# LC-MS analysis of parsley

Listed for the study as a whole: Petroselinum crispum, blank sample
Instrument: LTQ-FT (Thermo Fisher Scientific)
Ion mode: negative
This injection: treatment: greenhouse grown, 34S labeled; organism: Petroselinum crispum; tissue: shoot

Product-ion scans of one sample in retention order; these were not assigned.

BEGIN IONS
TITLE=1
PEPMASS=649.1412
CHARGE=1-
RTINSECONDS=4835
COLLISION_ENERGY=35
564.186 14
605.176 100
END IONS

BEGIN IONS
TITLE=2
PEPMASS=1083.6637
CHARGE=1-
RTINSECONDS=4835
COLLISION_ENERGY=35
414.202 13
563.048 100
564.193 83
751.578 17
773.983 16
835.334 23
887.643 15
906.640 20
931.791 42
936.960 10
1039.097 28
1051.103 19
1065.306 26
END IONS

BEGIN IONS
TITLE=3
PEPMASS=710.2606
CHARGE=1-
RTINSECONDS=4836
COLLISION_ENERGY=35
279.303 100
280.328 12
447.221 11
663.692 5
691.251 3
END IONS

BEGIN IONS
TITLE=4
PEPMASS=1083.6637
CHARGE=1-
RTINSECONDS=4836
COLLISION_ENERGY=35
565.164 96
580.186 22
605.378 17
970.286 11
980.596 16
1001.507 41
1016.502 13
1040.509 99
1044.766 17
1066.967 100
1069.472 27
END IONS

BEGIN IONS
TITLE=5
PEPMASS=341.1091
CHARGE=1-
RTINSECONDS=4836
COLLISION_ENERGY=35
113.064 17
118.922 16
142.989 20
160.983 19
179.159 100
182.925 26
184.057 20
185.058 19
295.142 13
296.965 27
313.217 10
322.324 24
323.349 70
325.262 19
END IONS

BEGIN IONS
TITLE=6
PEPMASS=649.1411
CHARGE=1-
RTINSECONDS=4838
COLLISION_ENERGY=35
564.025 9
605.172 100
END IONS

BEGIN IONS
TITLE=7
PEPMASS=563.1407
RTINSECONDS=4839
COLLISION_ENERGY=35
269.128 100
311.202 3
431.196 19
443.109 4
END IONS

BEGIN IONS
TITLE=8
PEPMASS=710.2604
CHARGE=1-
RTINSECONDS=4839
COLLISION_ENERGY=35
279.203 100
280.286 9
447.272 12
649.484 6
664.090 13
665.601 4
END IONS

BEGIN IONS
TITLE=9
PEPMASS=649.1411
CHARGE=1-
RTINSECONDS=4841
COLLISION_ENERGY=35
564.212 6
605.155 100
END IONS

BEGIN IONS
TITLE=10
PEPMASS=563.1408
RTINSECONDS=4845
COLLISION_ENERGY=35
269.059 100
431.142 18
443.231 4
502.268 6
END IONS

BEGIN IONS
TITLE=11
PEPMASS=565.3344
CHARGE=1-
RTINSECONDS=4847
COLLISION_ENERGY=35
269.068 6
270.101 6
504.276 100
505.295 22
END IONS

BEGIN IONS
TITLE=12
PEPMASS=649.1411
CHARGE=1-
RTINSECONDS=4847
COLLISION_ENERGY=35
280.134 4
605.112 12
606.169 100
END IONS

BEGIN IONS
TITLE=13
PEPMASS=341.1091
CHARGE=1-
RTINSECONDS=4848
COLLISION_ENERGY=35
113.046 22
118.987 12
131.040 6
142.956 19
161.026 15
178.949 100
182.989 18
184.070 17
185.017 6
279.190 13
281.143 8
305.121 7
323.327 34
325.283 20
END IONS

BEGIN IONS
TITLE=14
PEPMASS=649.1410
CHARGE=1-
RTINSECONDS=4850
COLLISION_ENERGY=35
606.236 100
END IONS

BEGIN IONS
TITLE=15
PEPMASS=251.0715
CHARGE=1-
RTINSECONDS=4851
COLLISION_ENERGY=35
148.904 12
179.043 17
181.193 22
190.089 18
191.042 15
193.094 19
195.176 9
206.096 54
207.122 67
208.118 36
222.093 81
223.223 100
233.111 54
236.089 20
END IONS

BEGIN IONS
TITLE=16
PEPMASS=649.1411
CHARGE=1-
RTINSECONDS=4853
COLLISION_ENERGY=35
590.284 3
604.817 9
606.236 100
632.274 3
END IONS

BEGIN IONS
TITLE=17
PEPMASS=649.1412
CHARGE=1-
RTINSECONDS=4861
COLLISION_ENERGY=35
605.203 100
END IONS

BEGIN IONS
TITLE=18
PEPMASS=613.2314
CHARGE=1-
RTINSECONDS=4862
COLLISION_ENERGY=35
307.023 28
567.182 100
569.269 10
END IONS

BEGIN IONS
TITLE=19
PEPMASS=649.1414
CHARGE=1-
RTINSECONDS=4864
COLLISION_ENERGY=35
605.216 100
END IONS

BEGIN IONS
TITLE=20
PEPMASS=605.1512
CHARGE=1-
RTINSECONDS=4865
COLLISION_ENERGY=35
269.020 73
270.067 77
311.164 6
312.130 4
444.320 4
456.185 4
473.246 14
474.143 44
545.144 5
546.312 51
563.449 24
564.288 100
END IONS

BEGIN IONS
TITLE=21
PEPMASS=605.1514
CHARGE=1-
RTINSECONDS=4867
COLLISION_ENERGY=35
269.075 100
311.139 4
443.139 6
473.198 31
545.242 35
563.201 69
END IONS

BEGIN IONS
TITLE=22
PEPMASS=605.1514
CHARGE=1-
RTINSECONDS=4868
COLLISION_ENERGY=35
269.109 84
270.129 83
311.896 9
444.073 4
473.236 11
474.308 42
545.222 9
546.224 53
563.274 14
564.317 100
END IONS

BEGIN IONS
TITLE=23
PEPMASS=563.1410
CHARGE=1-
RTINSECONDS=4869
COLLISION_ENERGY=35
269.100 100
431.267 19
443.027 3
515.927 6
END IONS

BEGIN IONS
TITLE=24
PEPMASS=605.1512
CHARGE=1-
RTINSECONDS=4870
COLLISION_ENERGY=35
269.037 100
311.192 5
443.168 4
473.149 33
545.150 32
563.180 66
END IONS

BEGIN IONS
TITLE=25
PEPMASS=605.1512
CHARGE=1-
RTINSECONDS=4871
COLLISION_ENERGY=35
269.081 90
270.056 96
311.072 5
444.123 7
456.326 5
473.263 12
474.189 41
546.074 60
563.355 12
564.245 100
END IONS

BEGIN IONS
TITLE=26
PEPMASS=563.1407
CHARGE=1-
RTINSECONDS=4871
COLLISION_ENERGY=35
269.070 100
431.210 16
443.140 4
516.043 5
END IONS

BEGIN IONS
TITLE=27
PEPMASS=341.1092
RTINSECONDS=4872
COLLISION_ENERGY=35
101.022 11
113.057 20
119.024 22
143.100 18
160.994 29
179.028 100
182.949 22
184.049 14
185.050 7
199.104 7
254.937 8
295.096 9
305.152 9
323.140 63
END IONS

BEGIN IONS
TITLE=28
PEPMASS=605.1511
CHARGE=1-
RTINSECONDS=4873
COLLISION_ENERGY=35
269.075 100
311.044 5
443.171 5
473.168 32
545.232 33
563.263 66
END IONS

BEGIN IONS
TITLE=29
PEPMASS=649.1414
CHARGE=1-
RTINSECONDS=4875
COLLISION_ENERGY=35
605.102 5
606.138 100
631.377 6
END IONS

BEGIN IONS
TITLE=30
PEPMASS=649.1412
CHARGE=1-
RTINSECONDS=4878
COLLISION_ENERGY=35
455.051 4
587.701 3
604.563 6
606.151 100
END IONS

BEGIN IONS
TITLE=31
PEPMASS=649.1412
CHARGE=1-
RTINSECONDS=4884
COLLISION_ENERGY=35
307.145 4
476.681 4
512.159 4
573.836 7
589.278 7
603.931 10
605.027 10
606.224 100
608.094 4
613.377 14
621.605 3
631.149 5
632.368 10
END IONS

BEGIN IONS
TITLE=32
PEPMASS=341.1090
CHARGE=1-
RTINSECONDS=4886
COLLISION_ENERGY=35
113.040 13
118.932 14
131.064 10
143.045 26
160.904 35
178.991 100
183.006 21
184.016 21
185.004 6
279.246 15
297.233 27
322.254 15
323.243 58
325.270 11
END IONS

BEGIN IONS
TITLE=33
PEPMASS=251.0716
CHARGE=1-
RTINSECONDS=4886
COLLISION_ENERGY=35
129.980 5
144.932 9
147.165 5
164.884 10
183.169 7
190.965 11
192.209 8
207.012 100
208.098 39
209.179 16
222.195 41
223.101 88
233.222 32
236.040 7
END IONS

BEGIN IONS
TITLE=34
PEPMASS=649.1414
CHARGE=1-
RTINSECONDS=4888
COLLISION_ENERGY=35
603.291 3
605.178 100
END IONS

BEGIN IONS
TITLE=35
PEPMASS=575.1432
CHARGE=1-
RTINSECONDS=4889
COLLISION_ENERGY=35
457.280 3
501.245 18
519.173 6
530.313 10
531.121 100
END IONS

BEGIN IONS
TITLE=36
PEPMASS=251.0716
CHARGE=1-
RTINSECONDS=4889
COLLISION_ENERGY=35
148.958 10
153.171 33
165.818 9
191.033 13
207.231 51
208.088 95
208.977 23
221.098 15
221.889 26
223.034 100
233.146 66
235.124 54
236.135 24
245.026 11
END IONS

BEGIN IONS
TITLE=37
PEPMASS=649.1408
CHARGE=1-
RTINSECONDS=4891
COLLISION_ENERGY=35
605.157 100
631.285 4
END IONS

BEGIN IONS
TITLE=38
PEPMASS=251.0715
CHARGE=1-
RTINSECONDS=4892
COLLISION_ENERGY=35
96.986 21
117.089 17
138.876 25
149.076 11
193.170 52
206.067 26
206.987 100
208.071 83
209.038 19
221.145 51
221.913 85
223.161 88
233.143 18
233.821 13
END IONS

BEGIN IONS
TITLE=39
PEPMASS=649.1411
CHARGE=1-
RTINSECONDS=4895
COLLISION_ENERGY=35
605.162 100
END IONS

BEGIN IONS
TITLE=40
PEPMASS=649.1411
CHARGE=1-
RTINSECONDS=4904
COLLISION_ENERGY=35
589.838 3
605.078 15
606.188 100
631.489 3
END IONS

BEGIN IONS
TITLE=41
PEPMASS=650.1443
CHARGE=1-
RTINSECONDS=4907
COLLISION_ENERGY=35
399.287 4
604.100 6
606.298 100
632.345 10
END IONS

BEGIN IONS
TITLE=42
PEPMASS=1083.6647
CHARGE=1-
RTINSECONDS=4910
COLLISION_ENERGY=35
504.334 19
563.167 100
564.344 32
697.444 5
750.488 11
770.402 9
787.701 9
954.969 45
999.108 15
1011.563 25
1020.827 11
1069.015 8
END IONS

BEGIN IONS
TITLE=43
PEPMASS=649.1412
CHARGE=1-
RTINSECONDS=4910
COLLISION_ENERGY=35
354.873 4
357.013 4
405.315 4
504.112 4
505.430 4
586.891 3
606.199 100
613.355 4
627.298 3
631.079 13
632.476 3
END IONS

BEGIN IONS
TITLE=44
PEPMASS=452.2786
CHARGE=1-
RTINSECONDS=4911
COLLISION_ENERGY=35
255.265 100
END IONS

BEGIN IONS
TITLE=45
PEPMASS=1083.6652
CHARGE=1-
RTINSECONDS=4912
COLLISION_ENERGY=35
317.381 5
413.133 22
563.220 69
564.350 100
605.005 7
752.516 14
810.465 16
889.208 3
955.140 5
1033.518 8
1038.762 3
END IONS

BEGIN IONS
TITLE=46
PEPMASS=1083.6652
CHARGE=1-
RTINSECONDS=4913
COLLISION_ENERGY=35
504.500 33
564.156 50
565.416 58
700.179 52
823.935 82
868.623 100
889.910 54
END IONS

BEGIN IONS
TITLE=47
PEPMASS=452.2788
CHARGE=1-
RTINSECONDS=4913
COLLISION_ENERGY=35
255.243 100
END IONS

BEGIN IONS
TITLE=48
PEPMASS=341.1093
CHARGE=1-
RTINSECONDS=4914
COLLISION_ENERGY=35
112.985 21
118.939 10
130.955 5
143.062 22
161.103 18
178.944 100
183.004 16
183.995 16
185.057 5
261.102 6
279.332 10
322.230 6
323.281 37
325.358 25
END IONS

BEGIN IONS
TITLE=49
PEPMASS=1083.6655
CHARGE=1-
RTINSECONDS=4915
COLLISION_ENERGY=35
504.695 3
563.240 100
564.226 53
750.649 8
751.583 5
845.302 17
979.034 9
993.614 8
997.264 5
1038.872 7
END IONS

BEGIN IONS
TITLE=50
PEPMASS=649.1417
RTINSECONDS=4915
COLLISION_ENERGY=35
504.735 8
564.261 17
604.630 7
605.231 100
END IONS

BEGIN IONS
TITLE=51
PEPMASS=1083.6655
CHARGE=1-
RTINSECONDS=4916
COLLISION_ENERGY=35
504.335 59
563.415 77
564.353 62
824.453 62
830.749 100
877.047 26
965.225 52
END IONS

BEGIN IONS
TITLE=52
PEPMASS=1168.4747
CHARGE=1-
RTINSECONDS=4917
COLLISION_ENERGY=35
1006.573 100
END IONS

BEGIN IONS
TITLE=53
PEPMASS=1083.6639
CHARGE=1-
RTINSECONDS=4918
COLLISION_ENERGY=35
505.424 33
564.332 71
565.347 100
673.334 79
752.488 41
878.626 28
1035.561 93
END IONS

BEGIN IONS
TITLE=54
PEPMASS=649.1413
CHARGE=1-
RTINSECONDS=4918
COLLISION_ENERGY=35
504.379 4
564.136 15
605.194 100
END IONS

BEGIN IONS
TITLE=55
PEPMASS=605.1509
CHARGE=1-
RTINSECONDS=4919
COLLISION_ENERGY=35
269.089 81
270.108 80
311.921 7
444.206 10
456.270 3
473.307 10
474.221 45
504.327 5
545.336 3
546.308 43
564.082 100
END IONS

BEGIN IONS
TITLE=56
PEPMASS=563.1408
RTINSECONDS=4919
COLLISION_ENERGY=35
269.179 100
311.175 5
431.104 16
443.246 4
END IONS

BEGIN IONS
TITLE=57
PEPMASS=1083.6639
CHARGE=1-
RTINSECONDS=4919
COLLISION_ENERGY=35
503.653 30
506.140 61
566.218 27
605.225 32
686.199 35
750.433 48
861.458 61
956.129 100
956.930 68
1055.244 56
END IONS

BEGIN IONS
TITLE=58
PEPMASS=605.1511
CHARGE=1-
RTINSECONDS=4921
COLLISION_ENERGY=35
269.048 100
311.096 5
443.192 6
473.273 28
545.164 32
563.191 67
END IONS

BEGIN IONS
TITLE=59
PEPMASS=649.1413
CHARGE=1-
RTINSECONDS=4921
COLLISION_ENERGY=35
504.272 5
563.585 4
564.196 19
605.133 100
631.493 4
END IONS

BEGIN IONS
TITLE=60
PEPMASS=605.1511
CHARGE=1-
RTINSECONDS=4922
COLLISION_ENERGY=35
269.145 66
270.142 60
311.052 3
312.059 4
444.191 4
473.177 11
474.301 33
504.355 3
546.157 38
564.131 100
END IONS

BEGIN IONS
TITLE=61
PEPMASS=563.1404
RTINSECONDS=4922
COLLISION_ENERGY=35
269.058 100
431.191 23
443.205 4
END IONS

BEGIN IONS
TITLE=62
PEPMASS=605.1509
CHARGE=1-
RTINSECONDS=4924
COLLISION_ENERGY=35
269.078 85
270.153 84
312.224 5
444.192 6
456.310 3
473.132 13
474.241 49
504.357 7
546.171 51
563.114 9
564.144 100
END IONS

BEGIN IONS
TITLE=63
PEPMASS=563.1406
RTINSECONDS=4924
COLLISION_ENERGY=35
269.113 100
311.123 3
431.204 19
443.233 3
END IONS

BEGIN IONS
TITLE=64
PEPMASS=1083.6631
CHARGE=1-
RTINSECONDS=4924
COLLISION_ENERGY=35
473.417 56
565.193 57
601.743 63
686.223 23
1017.415 35
1067.329 100
END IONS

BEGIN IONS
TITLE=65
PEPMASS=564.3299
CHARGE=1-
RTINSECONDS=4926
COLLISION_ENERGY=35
504.323 100
END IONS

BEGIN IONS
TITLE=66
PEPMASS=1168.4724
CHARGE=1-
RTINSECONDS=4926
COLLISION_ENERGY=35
969.673 85
1004.369 25
1006.666 46
1007.972 100
1121.623 52
1124.243 29
1151.036 95
END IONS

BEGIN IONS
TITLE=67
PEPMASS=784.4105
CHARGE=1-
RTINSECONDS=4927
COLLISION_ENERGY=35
236.227 40
249.110 31
253.027 9
397.680 4
454.302 24
516.325 10
551.493 5
590.182 4
740.239 6
748.417 100
750.499 6
760.973 4
END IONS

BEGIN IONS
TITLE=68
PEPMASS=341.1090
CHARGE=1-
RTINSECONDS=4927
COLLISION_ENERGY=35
112.952 11
118.986 11
143.047 12
160.919 17
178.952 75
183.030 20
184.012 13
184.970 9
279.299 23
297.262 46
305.285 12
322.302 30
323.312 100
325.141 32
END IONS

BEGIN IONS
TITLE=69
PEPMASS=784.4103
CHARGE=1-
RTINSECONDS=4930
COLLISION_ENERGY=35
236.190 37
249.285 27
253.195 4
454.251 20
472.251 5
498.181 5
508.396 4
516.282 10
697.124 4
722.649 6
738.206 4
748.520 100
750.637 6
766.141 4
END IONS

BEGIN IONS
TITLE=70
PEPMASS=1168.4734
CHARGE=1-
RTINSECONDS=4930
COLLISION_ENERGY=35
1007.971 95
1024.100 31
1104.771 19
1110.760 100
END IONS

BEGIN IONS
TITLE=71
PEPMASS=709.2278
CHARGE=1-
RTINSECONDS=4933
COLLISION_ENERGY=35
279.184 95
447.347 14
456.146 4
459.373 6
471.201 100
514.970 53
691.539 23
END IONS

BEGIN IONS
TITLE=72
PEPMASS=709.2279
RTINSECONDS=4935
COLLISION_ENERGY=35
279.338 75
447.136 10
471.245 100
515.124 66
690.740 3
691.422 10
END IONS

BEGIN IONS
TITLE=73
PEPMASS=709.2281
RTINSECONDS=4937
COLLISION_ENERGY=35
279.238 51
447.244 5
471.216 100
514.969 58
691.444 7
END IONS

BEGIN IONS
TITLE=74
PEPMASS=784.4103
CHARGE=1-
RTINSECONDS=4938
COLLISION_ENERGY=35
236.054 58
249.223 28
454.303 17
472.085 4
498.532 7
516.270 15
696.327 4
697.229 15
717.942 4
724.282 5
744.116 4
748.485 100
750.407 9
765.683 4
END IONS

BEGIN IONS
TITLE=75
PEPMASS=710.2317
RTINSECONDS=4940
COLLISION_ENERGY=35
279.214 100
447.344 14
471.221 85
472.280 29
477.312 4
514.481 9
515.103 65
516.190 15
691.435 10
692.512 4
END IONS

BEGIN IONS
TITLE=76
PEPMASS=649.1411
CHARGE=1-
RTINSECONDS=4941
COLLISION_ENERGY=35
310.867 4
586.442 3
603.613 8
604.445 8
605.706 16
606.327 100
631.581 10
632.585 7
END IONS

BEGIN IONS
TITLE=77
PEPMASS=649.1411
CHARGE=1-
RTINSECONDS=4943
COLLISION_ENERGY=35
564.174 4
605.235 100
631.253 4
END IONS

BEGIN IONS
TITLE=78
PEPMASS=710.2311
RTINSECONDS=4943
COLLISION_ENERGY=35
279.350 100
447.283 14
471.297 90
472.320 25
477.366 5
514.983 69
516.085 15
665.198 4
691.388 6
692.384 5
END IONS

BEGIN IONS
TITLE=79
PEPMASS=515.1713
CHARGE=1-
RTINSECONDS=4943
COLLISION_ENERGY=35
192.977 75
277.270 15
278.233 14
347.091 7
351.122 5
443.312 5
455.365 6
456.372 8
469.347 19
471.296 100
483.285 19
496.289 5
497.341 12
500.254 9
END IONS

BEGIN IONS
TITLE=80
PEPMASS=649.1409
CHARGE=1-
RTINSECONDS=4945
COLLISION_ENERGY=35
605.195 100
END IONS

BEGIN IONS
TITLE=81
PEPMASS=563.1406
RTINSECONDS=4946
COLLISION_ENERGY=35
269.109 100
311.137 3
431.098 19
443.265 6
END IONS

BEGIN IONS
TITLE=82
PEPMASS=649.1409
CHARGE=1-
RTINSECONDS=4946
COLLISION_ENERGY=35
481.321 8
559.249 3
603.518 6
604.684 6
605.533 17
606.266 100
628.419 7
631.419 21
632.709 5
END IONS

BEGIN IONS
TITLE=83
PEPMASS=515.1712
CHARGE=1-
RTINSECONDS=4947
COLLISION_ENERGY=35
192.974 51
277.232 6
278.276 10
279.277 6
307.238 6
335.214 8
347.308 7
427.491 5
438.806 8
455.470 9
456.291 7
471.199 100
483.217 12
497.272 8
END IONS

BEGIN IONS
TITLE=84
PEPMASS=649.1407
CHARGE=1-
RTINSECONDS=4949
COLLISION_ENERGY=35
563.260 4
605.164 100
631.502 4
END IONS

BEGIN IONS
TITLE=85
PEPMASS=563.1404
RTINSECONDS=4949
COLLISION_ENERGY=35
269.047 100
311.108 4
431.216 21
443.188 4
END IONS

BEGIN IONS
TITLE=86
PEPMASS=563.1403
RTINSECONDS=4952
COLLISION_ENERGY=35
269.051 100
311.116 3
431.233 18
443.213 4
END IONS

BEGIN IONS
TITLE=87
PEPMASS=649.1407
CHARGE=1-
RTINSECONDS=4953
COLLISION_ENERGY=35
589.242 5
605.572 25
606.369 100
631.175 16
632.281 5
END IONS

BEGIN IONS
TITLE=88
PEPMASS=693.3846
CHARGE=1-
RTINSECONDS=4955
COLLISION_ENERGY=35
207.192 7
225.170 65
249.274 15
253.025 11
443.293 46
461.253 100
649.066 4
675.334 28
END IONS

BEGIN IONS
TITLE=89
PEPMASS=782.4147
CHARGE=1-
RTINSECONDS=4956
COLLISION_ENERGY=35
235.177 5
236.173 45
253.128 18
270.159 7
506.238 11
516.343 27
682.685 4
695.382 18
698.557 6
727.560 4
735.581 6
736.394 21
748.338 100
764.792 5
END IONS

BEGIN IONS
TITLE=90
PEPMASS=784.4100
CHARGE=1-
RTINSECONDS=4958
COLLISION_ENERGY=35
236.199 47
249.283 37
253.011 5
453.491 7
454.161 18
498.478 6
508.377 10
516.298 13
593.133 3
697.407 10
741.659 4
748.419 100
749.315 4
766.401 4
END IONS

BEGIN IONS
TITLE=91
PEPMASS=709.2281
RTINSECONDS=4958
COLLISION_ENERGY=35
249.213 3
279.327 100
447.274 8
471.302 50
515.052 32
690.742 6
691.590 12
END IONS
